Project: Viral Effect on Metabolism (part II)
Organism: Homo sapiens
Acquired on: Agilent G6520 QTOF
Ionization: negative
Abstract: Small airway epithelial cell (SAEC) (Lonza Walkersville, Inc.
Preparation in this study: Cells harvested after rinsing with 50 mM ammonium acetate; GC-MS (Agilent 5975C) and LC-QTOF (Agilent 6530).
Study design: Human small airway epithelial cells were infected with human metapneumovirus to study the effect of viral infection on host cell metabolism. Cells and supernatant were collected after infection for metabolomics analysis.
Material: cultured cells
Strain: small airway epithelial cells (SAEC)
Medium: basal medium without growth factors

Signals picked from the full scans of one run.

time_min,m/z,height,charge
7.92,897.204,1.4e3,-
7.92,499.102,1.3e3,-
7.92,216.056,1.2e3,-
7.93,395.048,3.1e3,-
7.93,455.028,2.7e3,-
7.93,729.153,2.1e3,-
7.93,345.092,1.9e3,-
7.93,370.959,1.6e3,-
7.93,477.115,1.6e3,-
7.93,540.122,1.4e3,-
7.95,425.124,2.5e3,1
7.95,328.983,1.8e3,-
7.95,301.092,1.8e3,-
7.95,341.153,1.3e3,-
7.97,280.981,3.2e3,-
7.98,263.031,3.7e3,-
7.98,246.980,3.4e3,-
7.98,301.039,2.5e3,-
7.98,233.001,2.2e3,-
7.98,444.983,1.7e3,-
7.98,198.964,1.3e3,-
8.00,330.973,4.0e3,-
8.00,129.051,2.7e3,-
8.00,258.067,2.2e3,-
8.00,325.183,1.3e3,-
8.00,402.053,1.3e3,-
8.00,767.124,1.2e3,-
8.02,265.002,3.6e3,-
8.02,619.061,2.5e3,-
8.02,332.967,1.4e3,-
8.02,266.075,1.2e3,-
8.02,275.053,1.2e3,-
8.02,787.112,1.2e3,-
8.03,315.112,2.5e3,-
8.03,250.047,1.9e3,-
8.03,594.962,1.7e3,-
8.03,765.130,1.4e3,-
8.05,599.076,2.7e3,-
8.05,472.991,2.5e3,-
8.05,417.030,2.1e3,-
